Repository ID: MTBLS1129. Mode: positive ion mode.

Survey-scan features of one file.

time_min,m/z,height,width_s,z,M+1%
2.68,563.729,6.1e3,2,-,-
2.68,544.752,2.9e4,2,2,60
2.68,687.319,1.2e4,2,2,65
2.68,272.186,1.0e4,2,-,-
2.68,469.008,8.6e3,2,-,-
2.68,728.210,7.4e3,3,-,-
2.68,728.048,6.2e3,3,3,133
2.68,624.475,6.1e3,2,-,-
2.69,537.614,4.4e4,2,3,85
2.69,672.349,3.7e4,3,2,68
2.69,418.202,2.2e4,2,-,-
2.69,833.890,2.1e4,2,2,80
2.69,568.913,1.9e4,2,3,70
2.69,628.837,1.7e4,2,2,61
2.69,550.938,1.7e4,2,3,88
2.69,728.894,1.1e4,2,2,72
2.69,531.606,1.0e4,2,3,73
2.69,486.267,9.9e3,2,3,75
2.69,825.909,9.5e3,2,2,94
2.69,852.862,9.4e3,2,2,77
2.69,409.722,8.1e3,2,2,43
2.69,674.336,7.5e3,2,1,35
2.69,468.758,7.4e3,2,2,75
2.69,302.149,7.0e3,2,-,-
2.69,423.194,6.7e3,2,-,-
2.69,356.646,6.6e3,2,-,-
2.69,581.563,6.2e3,2,3,79
2.69,446.240,2.2e4,2,2,46
2.69,426.937,1.7e4,2,2,48
2.69,427.188,1.7e4,2,-,-
2.69,413.457,1.6e4,2,2,77
2.69,413.707,1.6e4,2,2,44
2.69,578.312,1.5e4,2,2,64
2.69,563.589,7.4e3,2,3,95
2.69,215.125,6.6e3,3,-,-
2.69,422.945,6.2e3,2,2,72
2.69,844.880,6.0e3,2,2,99
2.70,246.170,1.1e4,2,-,-
2.70,615.346,6.6e3,2,-,-
2.70,777.885,2.3e4,2,2,56
2.70,758.978,2.1e4,2,-,-
2.70,777.634,1.5e4,2,2,129
2.70,373.841,8.5e3,2,3,60
2.71,758.775,2.2e4,2,1,13
2.71,759.170,1.8e4,2,-,-
2.71,948.460,1.1e4,2,1,14
2.71,147.090,1.1e4,4,-,-
2.71,759.373,1.1e4,2,-,-
2.71,758.571,8.1e3,2,1,64
2.71,461.014,7.4e3,1,-,-
2.71,766.563,6.4e3,2,-,-
2.71,948.208,1.0e4,2,2,79
2.71,346.197,6.2e3,3,-,-
2.72,478.571,7.7e3,1,3,78
2.72,272.933,6.2e3,2,-,-
2.72,512.260,2.5e4,2,-,-
2.72,573.304,2.3e4,2,2,51
2.72,521.243,2.2e4,2,-,-
2.72,520.996,1.8e4,2,2,70
2.72,465.921,1.5e4,2,3,74
2.72,553.289,1.3e4,2,-,-
2.72,698.376,1.3e4,2,2,69
2.72,553.494,1.0e4,2,-,-
2.72,417.196,9.8e3,2,-,-
2.72,694.321,9.6e3,2,3,108
2.72,553.090,9.0e3,2,-,-
2.72,416.999,8.8e3,2,-,-
2.72,632.829,6.2e3,2,2,69
2.73,323.104,9.8e3,3,-,-
2.73,622.801,4.1e4,2,2,56
2.73,347.171,1.6e4,2,1,24
2.73,428.185,1.0e4,3,3,65
2.73,524.611,1.0e4,2,3,74
2.73,201.123,1.0e4,2,-,-
2.73,188.070,6.7e3,2,-,-
2.73,205.097,6.4e3,2,-,-
2.74,332.218,4.6e4,2,-,-
2.74,591.808,2.7e4,2,1,22
2.74,478.490,1.2e4,2,2,30
2.74,407.522,1.0e4,2,-,-
2.74,407.876,1.0e4,2,-,-
2.74,439.180,8.7e3,2,3,61
2.74,567.293,8.3e3,2,3,90
2.74,615.974,8.2e3,2,3,91
2.74,585.267,7.5e3,2,2,61
2.74,490.780,7.4e3,2,2,46
2.74,333.217,7.1e3,2,-,-
2.74,789.359,6.4e3,2,-,-
2.74,426.532,4.1e4,2,3,61
2.74,447.565,2.4e4,2,3,69
2.74,519.290,1.5e4,2,2,56
2.74,874.414,1.4e4,2,1,38
2.74,478.240,1.3e4,2,-,-
2.74,639.293,1.3e4,2,2,63
2.74,701.337,1.1e4,2,2,71
2.74,320.154,9.1e3,2,-,-
2.74,462.230,8.0e3,2,2,57
2.74,670.842,8.0e3,2,2,64
2.74,462.480,7.7e3,2,-,-
2.74,631.311,6.5e3,2,2,72
2.74,658.267,6.0e3,2,2,59
2.75,456.684,1.9e4,2,1,13
2.75,365.188,8.5e3,4,-,-
2.75,272.936,6.3e3,3,-,-
2.75,304.793,6.1e3,2,-,-
2.75,167.072,4.9e4,2,1,12
2.75,278.419,3.3e4,2,-,-
2.75,432.279,3.3e4,2,1,17
2.75,437.235,2.9e4,2,-,-
2.75,154.064,1.8e4,2,-,-
2.75,300.198,1.6e4,2,2,35
2.75,441.183,1.6e4,2,-,-
2.75,365.864,1.3e4,2,3,55
2.75,548.293,1.1e4,2,2,54
2.75,538.783,1.0e4,2,-,-
2.75,415.253,1.0e4,2,-,-
2.75,617.148,9.7e3,1,-,-
2.75,456.230,9.2e3,3,-,-
2.75,538.530,8.9e3,2,2,70
2.75,364.987,7.5e3,2,-,-
2.75,351.699,7.2e3,2,-,-
2.76,599.389,4.4e4,2,1,28
2.76,384.873,3.2e4,2,3,57
2.76,576.805,2.0e4,2,2,57
2.76,556.295,1.3e4,2,3,76
2.76,463.161,8.1e3,2,1,23
2.76,263.138,1.5e4,3,1,16
2.76,536.803,1.5e4,2,2,51
2.76,379.197,6.7e3,2,-,-
2.77,582.284,1.7e4,2,3,87
2.77,425.714,9.7e3,2,2,43
2.77,343.128,7.4e3,2,-,-
2.77,433.729,7.2e3,3,-,-
2.77,525.869,7.2e3,2,-,-
2.78,437.740,5.1e4,2,2,48
2.78,680.359,4.9e4,2,1,25
2.78,437.989,4.8e4,2,-,-
2.78,593.327,3.0e4,2,1,29
2.78,528.290,1.9e4,2,3,96
2.78,408.213,1.6e4,2,2,51
2.78,446.261,1.4e4,2,-,-
2.78,375.659,1.4e4,2,-,-
2.78,447.476,1.3e4,1,-,-
2.78,837.409,1.3e4,2,1,39
2.78,815.420,1.3e4,2,1,42
2.78,595.963,1.1e4,2,3,103
2.78,511.296,1.1e4,2,2,60
2.78,438.489,9.7e3,2,-,-
2.78,874.962,7.9e3,2,2,56
2.78,596.640,7.6e3,3,3,60
2.78,388.221,7.4e3,2,2,46
2.78,510.301,7.4e3,2,-,-
2.78,359.656,6.8e3,2,-,-
2.78,831.392,6.7e3,2,1,44
2.78,376.155,6.3e3,2,-,-
2.78,347.680,6.1e3,2,-,-
2.78,427.188,6.1e3,2,-,-
2.78,447.228,1.1e4,2,-,-
2.78,712.366,1.0e4,2,1,38
2.78,433.480,7.5e3,2,-,-
2.79,442.925,1.3e4,2,3,82
2.79,882.566,6.6e3,2,1,48
2.79,441.788,6.4e3,2,-,-
2.79,706.396,1.0e4,2,1,30
2.79,372.678,8.4e3,2,2,42
2.79,548.623,8.3e3,2,-,-
2.80,328.223,3.0e4,2,1,18
2.80,255.942,1.0e4,8,-,-
2.80,583.045,6.8e3,2,-,-
2.80,609.817,1.0e4,2,1,21
2.80,634.800,9.0e3,2,2,52
2.80,406.882,6.7e3,2,3,69
2.81,640.141,8.2e3,2,-,-
2.81,313.172,8.2e3,2,-,-
2.81,640.337,7.4e3,2,-,-
2.81,520.280,7.9e3,3,2,35
2.81,243.133,6.1e3,2,-,-
2.82,590.956,4.3e4,2,3,102
2.82,443.720,4.3e4,2,-,-
2.82,443.470,4.3e4,2,2,47
2.82,866.955,3.7e4,2,2,93
2.82,434.732,2.4e4,2,-,-
2.82,398.704,2.1e4,2,2,35
2.82,519.784,1.9e4,2,2,49
2.82,548.285,1.6e4,4,1,29
2.82,430.236,1.2e4,3,-,-
2.82,603.601,1.1e4,2,3,95
2.82,772.421,1.1e4,3,1,35
2.82,771.421,7.7e3,2,-,-
2.82,524.281,7.5e3,2,3,59
2.82,539.262,7.3e3,2,3,83
2.82,452.958,7.1e3,2,2,52
2.82,439.472,6.7e3,2,2,64
2.82,524.445,6.7e3,3,-,-
2.82,629.135,6.6e3,2,-,-
2.82,355.178,6.3e3,2,-,-
2.82,419.241,6.2e3,2,-,-
2.82,396.214,6.0e3,2,3,44
2.82,885.929,6.0e3,2,2,100
2.82,585.632,2.2e4,2,3,98
